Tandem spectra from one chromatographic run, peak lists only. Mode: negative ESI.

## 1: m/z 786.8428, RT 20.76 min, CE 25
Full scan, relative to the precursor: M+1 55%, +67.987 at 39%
**top, above 50% of base peak** 242.9435,310.9293
**high, 15-50%** 85.9387,112.9849,174.9559,274.6968,378.9197,637.9399,659.8864

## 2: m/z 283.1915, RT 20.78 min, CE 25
**top, above 50% of base peak** 283.1933
**high, 15-50%** 228.7875,265.1823
**mid, 4-15%** 168.0155,168.0429,215.0089,221.1913,228.7636,239.2009,274.0091

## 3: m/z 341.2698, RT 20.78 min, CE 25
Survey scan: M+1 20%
**top, above 50% of base peak** 75.0077,301.2265
**high, 15-50%** 107.8624,111.0437,144.8797,283.2632,297.2415,341.2712

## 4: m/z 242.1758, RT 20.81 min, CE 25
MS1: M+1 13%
**top, above 50% of base peak** 242.1759
**high, 15-50%** 174.9552
**mid, 4-15%** 104.0791,139.0998,225.1498

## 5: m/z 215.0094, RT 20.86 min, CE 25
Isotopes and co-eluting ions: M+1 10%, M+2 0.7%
**top, above 50% of base peak** 215.0093
**low, below 4%** 214.9603,215.0480,215.0585,215.1273

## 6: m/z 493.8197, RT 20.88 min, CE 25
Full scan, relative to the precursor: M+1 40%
**top, above 50% of base peak** 401.8072
**high, 15-50%** 79.2125,87.6539,98.2699,118.0010,132.0929

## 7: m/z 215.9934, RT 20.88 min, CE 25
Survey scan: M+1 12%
**top, above 50% of base peak** 215.9932
**low, below 4%** 125.8725,144.0079

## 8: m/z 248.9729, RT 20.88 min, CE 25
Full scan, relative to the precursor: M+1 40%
**top, above 50% of base peak** 248.9729
**high, 15-50%** 112.9846

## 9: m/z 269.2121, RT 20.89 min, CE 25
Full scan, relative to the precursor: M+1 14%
**top, above 50% of base peak** 269.2118
**mid, 4-15%** 225.2226

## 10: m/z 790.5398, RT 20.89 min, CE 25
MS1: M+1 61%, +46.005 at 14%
**top, above 50% of base peak** 283.2652,301.2303,327.2329,790.5326
**high, 15-50%** 255.2324,292.0615,480.3122,583.6492

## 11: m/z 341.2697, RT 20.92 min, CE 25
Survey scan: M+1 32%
**top, above 50% of base peak** 75.0076
**high, 15-50%** 283.2640,297.2428,301.2208,341.2700
**mid, 4-15%** 156.8940

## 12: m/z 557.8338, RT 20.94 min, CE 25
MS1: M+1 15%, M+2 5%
**top, above 50% of base peak** 103.0730,113.0650,114.0915,115.9235,214.9765,301.2314,335.1880,551.3636

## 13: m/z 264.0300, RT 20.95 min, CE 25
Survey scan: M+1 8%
**top, above 50% of base peak** 78.6728,123.9458,198.2614,219.0304

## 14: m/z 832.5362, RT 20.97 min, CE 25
**top, above 50% of base peak** 281.2479,772.6179
**high, 15-50%** 255.2327,279.2332,280.2355,283.2621
**mid, 4-15%** 168.0434,196.9533,276.2483,284.2680,301.2132,407.2321,483.7327,722.0428

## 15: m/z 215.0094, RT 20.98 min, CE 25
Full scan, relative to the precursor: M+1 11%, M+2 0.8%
**top, above 50% of base peak** 215.0092
**low, below 4%** 214.9603,215.0479,215.0578,215.1267

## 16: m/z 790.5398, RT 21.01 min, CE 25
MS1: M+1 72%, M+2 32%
**top, above 50% of base peak** 327.2333,790.5328
**high, 15-50%** 255.2320,283.2371,283.2640,301.2039,301.2427,656.5587

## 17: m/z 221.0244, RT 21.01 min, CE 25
**top, above 50% of base peak** 152.0470
**high, 15-50%** 98.9338,110.9478,160.8934,177.0333,177.0919,188.8874,221.0244

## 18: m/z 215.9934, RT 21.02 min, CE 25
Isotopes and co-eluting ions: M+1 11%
**top, above 50% of base peak** 215.9930
**low, below 4%** 144.0078

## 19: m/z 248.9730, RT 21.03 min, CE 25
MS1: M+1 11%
**top, above 50% of base peak** 248.9729
**mid, 4-15%** 112.9846

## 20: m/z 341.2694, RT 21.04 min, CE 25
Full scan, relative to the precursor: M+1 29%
**top, above 50% of base peak** 75.0076
**high, 15-50%** 112.0048,152.8571,228.8614,297.2433,301.2266,341.2714

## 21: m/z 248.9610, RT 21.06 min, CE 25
**top, above 50% of base peak** 112.9846

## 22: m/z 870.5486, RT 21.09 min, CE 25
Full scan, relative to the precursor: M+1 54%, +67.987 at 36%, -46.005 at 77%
**top, above 50% of base peak** 112.9848
**high, 15-50%** 81.1628,110.9362,231.3502

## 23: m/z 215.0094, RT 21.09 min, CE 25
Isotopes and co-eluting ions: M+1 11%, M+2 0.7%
**top, above 50% of base peak** 215.0092
**low, below 4%** 214.9605,214.9701,215.0480,215.0587,215.1276

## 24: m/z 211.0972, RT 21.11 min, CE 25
**top, above 50% of base peak** 167.1071,167.1426,211.0967
**high, 15-50%** 107.8528,116.8963,123.0805,139.8950,159.1820,167.0711,178.0631

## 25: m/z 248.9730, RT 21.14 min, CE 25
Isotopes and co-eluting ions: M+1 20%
**top, above 50% of base peak** 248.9729
**mid, 4-15%** 112.9846
**low, below 4%** 154.9727

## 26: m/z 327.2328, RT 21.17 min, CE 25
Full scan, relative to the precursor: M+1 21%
**top, above 50% of base peak** 146.9375,232.0791,283.2425

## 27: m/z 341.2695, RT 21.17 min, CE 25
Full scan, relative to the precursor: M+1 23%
**top, above 50% of base peak** 75.0076,297.2421
**high, 15-50%** 90.8661,110.9331,197.2137,281.0899,301.2032,301.2374

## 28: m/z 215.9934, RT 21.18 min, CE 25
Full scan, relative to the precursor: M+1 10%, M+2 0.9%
**top, above 50% of base peak** 215.9929
**low, below 4%** 144.0084

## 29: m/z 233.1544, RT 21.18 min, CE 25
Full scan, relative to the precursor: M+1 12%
**top, above 50% of base peak** 233.1541
**mid, 4-15%** 97.0645,116.9201,159.0652,188.9414
**low, below 4%** 96.0348,100.9248,110.9346,111.9041,117.9279,145.9234,176.9412,228.2733

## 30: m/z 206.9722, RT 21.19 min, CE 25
**top, above 50% of base peak** 162.9820,206.9728
**mid, 4-15%** 118.9920,121.0285,149.8882,163.1113,164.8947,197.2166
**low, below 4%** 163.0759,188.8401,200.8794

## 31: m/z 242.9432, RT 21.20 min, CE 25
**top, above 50% of base peak** 174.9552
**high, 15-50%** 146.9600
**mid, 4-15%** 225.1494,230.9257
**low, below 4%** 197.1908

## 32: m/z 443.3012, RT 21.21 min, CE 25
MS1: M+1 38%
**top, above 50% of base peak** 113.0238,301.2130
**high, 15-50%** 80.8686,97.0999,99.0820

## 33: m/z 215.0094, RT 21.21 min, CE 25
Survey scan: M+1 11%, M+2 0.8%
**top, above 50% of base peak** 215.0091
**low, below 4%** 214.9704,215.0480,215.0582,215.1278

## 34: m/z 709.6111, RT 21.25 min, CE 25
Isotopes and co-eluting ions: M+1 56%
**top, above 50% of base peak** 86.8880,110.9296,139.8966,393.3829

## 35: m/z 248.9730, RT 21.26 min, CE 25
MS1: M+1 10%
**top, above 50% of base peak** 248.9729
**mid, 4-15%** 112.9846
**low, below 4%** 154.9726

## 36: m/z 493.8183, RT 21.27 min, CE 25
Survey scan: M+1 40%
**top, above 50% of base peak** 301.2002,301.2356
**high, 15-50%** 91.9558,280.9496,307.8641,401.8059,444.4681

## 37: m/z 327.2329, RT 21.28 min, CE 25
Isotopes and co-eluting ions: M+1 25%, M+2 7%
**top, above 50% of base peak** 283.2434
**high, 15-50%** 75.0075,181.0337,301.2215

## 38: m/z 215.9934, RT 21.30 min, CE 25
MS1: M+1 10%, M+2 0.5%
**top, above 50% of base peak** 215.9931
**low, below 4%** 144.0080

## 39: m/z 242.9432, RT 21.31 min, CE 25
**top, above 50% of base peak** 174.9553
**high, 15-50%** 146.9599
**mid, 4-15%** 225.1504
**low, below 4%** 95.9528,102.0398,110.0240,229.7473

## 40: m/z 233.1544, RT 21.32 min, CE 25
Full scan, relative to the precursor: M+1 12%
**top, above 50% of base peak** 233.1543
**mid, 4-15%** 100.9245,159.0653,188.9424
**low, below 4%** 116.9195,145.9226,164.9262,189.0910,228.2768

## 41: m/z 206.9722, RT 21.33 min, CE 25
**top, above 50% of base peak** 162.9820,206.9723
**high, 15-50%** 118.9921
**mid, 4-15%** 121.0281,163.0758,163.1114

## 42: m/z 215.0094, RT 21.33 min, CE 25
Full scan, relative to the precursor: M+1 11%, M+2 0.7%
**top, above 50% of base peak** 215.0092
**low, below 4%** 214.9605,215.0483,215.0580,215.1278

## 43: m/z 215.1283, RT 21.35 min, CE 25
**top, above 50% of base peak** 215.0092
**low, below 4%** 214.9598,215.0479,215.0573,215.1276

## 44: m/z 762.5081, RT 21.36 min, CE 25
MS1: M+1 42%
**top, above 50% of base peak** 255.2333,327.2327,762.5121
**high, 15-50%** 112.9845,283.2430,301.2202
**mid, 4-15%** 85.0862,88.9384,168.0435,272.1853

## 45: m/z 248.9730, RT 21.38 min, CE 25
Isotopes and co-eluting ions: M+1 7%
**top, above 50% of base peak** 248.9728
**mid, 4-15%** 112.9846
**low, below 4%** 154.9726

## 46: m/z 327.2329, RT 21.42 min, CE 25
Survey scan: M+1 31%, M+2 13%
**top, above 50% of base peak** 75.0074,283.2427
**high, 15-50%** 77.8752,97.8763,98.9192,149.8881

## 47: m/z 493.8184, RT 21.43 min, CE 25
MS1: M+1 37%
**top, above 50% of base peak** 104.0755,140.0447,165.0491,274.1987,287.2688,301.2033,301.2375,401.8056

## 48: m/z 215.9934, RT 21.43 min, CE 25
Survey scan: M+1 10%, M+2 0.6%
**top, above 50% of base peak** 215.9931
**low, below 4%** 144.0081,157.8618

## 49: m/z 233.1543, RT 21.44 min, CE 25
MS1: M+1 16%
**top, above 50% of base peak** 233.1541
**mid, 4-15%** 159.0653,176.9410,188.9416
**low, below 4%** 97.0647,100.9244,110.9332,116.9200,145.9234,151.9714,164.9266,168.0425,187.9338,228.2713

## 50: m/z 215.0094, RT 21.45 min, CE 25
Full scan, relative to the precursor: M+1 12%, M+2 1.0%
**top, above 50% of base peak** 215.0091
**low, below 4%** 214.9599,215.0483,215.0578,215.1276

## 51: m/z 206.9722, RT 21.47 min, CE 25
**top, above 50% of base peak** 162.9819
**high, 15-50%** 206.9722
**mid, 4-15%** 118.9919,121.0278,163.1123
**low, below 4%** 135.0440,139.1072,162.8910,163.0755,197.2413

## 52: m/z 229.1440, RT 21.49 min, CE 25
**top, above 50% of base peak** 229.1435
**high, 15-50%** 160.9764,182.9541,211.1341
**mid, 4-15%** 167.1429,181.8981,185.1176,197.2307,210.9495

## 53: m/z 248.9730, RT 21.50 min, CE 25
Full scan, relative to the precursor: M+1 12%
**top, above 50% of base peak** 248.9729
**mid, 4-15%** 112.9846
**low, below 4%** 154.9728

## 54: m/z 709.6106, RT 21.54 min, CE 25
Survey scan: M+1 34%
**top, above 50% of base peak** 97.3293,144.8543,147.2162,167.4075,301.2270,642.7866

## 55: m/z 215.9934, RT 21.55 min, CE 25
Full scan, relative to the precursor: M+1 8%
**top, above 50% of base peak** 215.9928
**low, below 4%** 125.8723,144.0080,157.8624

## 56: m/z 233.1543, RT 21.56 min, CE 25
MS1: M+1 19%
**top, above 50% of base peak** 233.1543
**mid, 4-15%** 97.0645,100.9244,115.9201,116.9197,117.9273,145.9230,159.0653,164.9265,176.9416,187.9348,188.9418
**low, below 4%** 116.9281,144.9510

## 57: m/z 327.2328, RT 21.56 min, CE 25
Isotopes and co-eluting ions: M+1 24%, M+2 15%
**top, above 50% of base peak** 75.0078,229.2552,283.2448
**high, 15-50%** 241.8761

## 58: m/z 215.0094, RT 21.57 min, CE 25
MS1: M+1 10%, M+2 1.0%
**top, above 50% of base peak** 215.0092
**low, below 4%** 214.9597,215.0484,215.0578,215.1274

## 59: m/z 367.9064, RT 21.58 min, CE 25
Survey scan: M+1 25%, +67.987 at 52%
**top, above 50% of base peak** 187.9408,231.9316,301.2205
**high, 15-50%** 150.1657

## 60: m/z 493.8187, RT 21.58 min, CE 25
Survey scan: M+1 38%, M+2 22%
**top, above 50% of base peak** 85.8652,152.8806,199.8447,228.2671,228.2877,301.2327,401.8116

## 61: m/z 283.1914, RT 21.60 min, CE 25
**top, above 50% of base peak** 283.1940
**high, 15-50%** 239.2002,265.1805
**mid, 4-15%** 77.8958,221.1906,268.0332

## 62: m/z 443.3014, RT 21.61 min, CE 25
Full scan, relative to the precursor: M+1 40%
**top, above 50% of base peak** 113.0231,114.9120,178.1076,231.8654,242.2567

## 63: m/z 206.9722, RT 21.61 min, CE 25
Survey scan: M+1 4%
**top, above 50% of base peak** 162.9821
**high, 15-50%** 206.9724
**mid, 4-15%** 118.9919,121.0283
**low, below 4%** 113.1156,139.0061,162.8931,163.0036,163.0751,163.1115,164.8954

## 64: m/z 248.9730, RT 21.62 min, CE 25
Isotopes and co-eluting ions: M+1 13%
**top, above 50% of base peak** 248.9729
**mid, 4-15%** 112.9846
**low, below 4%** 154.9728,180.9119

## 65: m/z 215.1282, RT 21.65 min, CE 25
**top, above 50% of base peak** 215.0092
**low, below 4%** 214.9597,215.0482,215.0577,215.1273

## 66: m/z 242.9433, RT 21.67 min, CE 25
**top, above 50% of base peak** 174.9553
**high, 15-50%** 146.9603
**mid, 4-15%** 225.1490
**low, below 4%** 81.9863,146.1329

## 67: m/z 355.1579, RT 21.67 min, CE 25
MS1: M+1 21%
**top, above 50% of base peak** 355.1560
**high, 15-50%** 81.0838,84.0142,110.9347,116.9268,135.0501,135.8523,145.0883,236.9667,316.6595

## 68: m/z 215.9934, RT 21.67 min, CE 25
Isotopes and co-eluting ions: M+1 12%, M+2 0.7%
**top, above 50% of base peak** 215.9927
**low, below 4%** 144.0076

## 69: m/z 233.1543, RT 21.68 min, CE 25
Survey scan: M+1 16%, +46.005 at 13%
**top, above 50% of base peak** 233.1542
**mid, 4-15%** 159.0653,188.9423
**low, below 4%** 80.9695,97.0648,116.9197,145.9223,164.9269,176.9425

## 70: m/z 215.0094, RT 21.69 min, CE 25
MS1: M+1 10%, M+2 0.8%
**top, above 50% of base peak** 215.0091
**low, below 4%** 214.9608,215.0482,215.0582,215.1276

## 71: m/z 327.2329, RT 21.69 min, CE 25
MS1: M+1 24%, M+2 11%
**top, above 50% of base peak** 283.2427,301.2007,301.2379
**high, 15-50%** 144.8858,264.2174

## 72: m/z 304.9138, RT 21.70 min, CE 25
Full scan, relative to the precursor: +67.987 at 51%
**top, above 50% of base peak** 174.9553
**high, 15-50%** 146.9601
**mid, 4-15%** 229.2560,304.9124
**low, below 4%** 81.9590,111.1397,202.7876,238.7418

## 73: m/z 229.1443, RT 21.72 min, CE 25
**top, above 50% of base peak** 229.1437
**high, 15-50%** 160.9748,182.9541
**mid, 4-15%** 211.1333,216.9220

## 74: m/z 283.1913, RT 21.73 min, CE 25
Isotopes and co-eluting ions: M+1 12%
**top, above 50% of base peak** 283.1931
**mid, 4-15%** 199.8998,221.1924,222.1230,265.1807

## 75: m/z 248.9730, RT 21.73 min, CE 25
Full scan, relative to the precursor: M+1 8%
**top, above 50% of base peak** 248.9729
**mid, 4-15%** 112.9844
**low, below 4%** 154.9726

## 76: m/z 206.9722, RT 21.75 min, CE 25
**top, above 50% of base peak** 162.9820
**high, 15-50%** 206.9722
**mid, 4-15%** 118.9920,121.0282,163.0756
**low, below 4%** 110.9368,135.0801,163.0037,163.0364,163.1120,188.8906

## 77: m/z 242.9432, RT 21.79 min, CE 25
**top, above 50% of base peak** 174.9552
**high, 15-50%** 146.9600
**mid, 4-15%** 225.1493

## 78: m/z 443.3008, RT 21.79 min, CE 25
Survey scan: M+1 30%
**top, above 50% of base peak** 113.0234
**high, 15-50%** 86.8530,121.9095,146.7207

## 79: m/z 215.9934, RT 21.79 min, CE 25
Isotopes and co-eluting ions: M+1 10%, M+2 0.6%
**top, above 50% of base peak** 215.9931
**low, below 4%** 125.8722,144.0079,157.8624

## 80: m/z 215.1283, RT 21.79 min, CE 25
**top, above 50% of base peak** 215.0092
**low, below 4%** 214.9604,214.9702,215.0480,215.0579,215.1276

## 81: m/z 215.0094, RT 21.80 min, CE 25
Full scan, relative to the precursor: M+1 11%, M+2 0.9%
**top, above 50% of base peak** 215.0092
**low, below 4%** 214.9600,215.0485,215.0579,215.1275

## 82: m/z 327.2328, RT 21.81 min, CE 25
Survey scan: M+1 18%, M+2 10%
**top, above 50% of base peak** 144.8857,174.9557,283.2420,301.2034,301.2430
**high, 15-50%** 121.8934,168.8622

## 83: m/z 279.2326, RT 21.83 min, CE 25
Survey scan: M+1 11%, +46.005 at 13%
**top, above 50% of base peak** 279.2326
**low, below 4%** 149.9291

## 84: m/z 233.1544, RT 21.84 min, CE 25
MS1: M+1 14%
**top, above 50% of base peak** 233.1543
**mid, 4-15%** 100.9247,159.0654,164.9261,188.9422
**low, below 4%** 81.9722,97.0649,110.9261,116.9205,127.0261,188.9897

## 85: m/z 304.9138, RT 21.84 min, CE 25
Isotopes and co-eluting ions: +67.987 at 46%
**top, above 50% of base peak** 174.9552
**high, 15-50%** 146.9601
**mid, 4-15%** 304.9141
**low, below 4%** 115.1029,125.9380,151.9530,168.0374,229.2675,301.2249

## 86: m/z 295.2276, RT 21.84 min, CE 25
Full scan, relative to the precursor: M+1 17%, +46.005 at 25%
**top, above 50% of base peak** 295.2274
**high, 15-50%** 158.9763
**mid, 4-15%** 94.9361,99.9794,115.9195,131.8967,141.1790,158.9630,164.9269,200.9620,247.0375

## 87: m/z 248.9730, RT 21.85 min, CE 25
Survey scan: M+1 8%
**top, above 50% of base peak** 248.9728
**mid, 4-15%** 112.9846
**low, below 4%** 154.9729,180.9113

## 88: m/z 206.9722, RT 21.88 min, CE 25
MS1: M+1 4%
**top, above 50% of base peak** 162.9820
**high, 15-50%** 118.9921,206.9724
**mid, 4-15%** 121.0282,163.0039,163.0761
**low, below 4%** 135.0449

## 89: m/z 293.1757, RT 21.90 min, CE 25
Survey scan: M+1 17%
**top, above 50% of base peak** 221.1543,236.1051,293.1778
**high, 15-50%** 220.1464
**mid, 4-15%** 110.9284,144.9292,193.1586,249.1854

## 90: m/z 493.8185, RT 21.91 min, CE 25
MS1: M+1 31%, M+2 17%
**top, above 50% of base peak** 87.9325,110.9347,239.2216,401.8049,423.0313

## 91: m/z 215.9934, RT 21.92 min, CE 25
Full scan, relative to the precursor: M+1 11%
**top, above 50% of base peak** 215.9931
**low, below 4%** 125.8724,144.0082,157.8625

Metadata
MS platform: Thermo Q Exactive Plus Orbitrap
Study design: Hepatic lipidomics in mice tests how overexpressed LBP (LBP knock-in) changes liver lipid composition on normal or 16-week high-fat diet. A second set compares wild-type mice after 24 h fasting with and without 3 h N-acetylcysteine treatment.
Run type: pooled QC
Method: negative mode, reversed phase C18
This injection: chromatography: Reversed phase; ACQUITY UPLC CSH C18 (100 x 2.1mm,1.7um); material: Liver
Dataset: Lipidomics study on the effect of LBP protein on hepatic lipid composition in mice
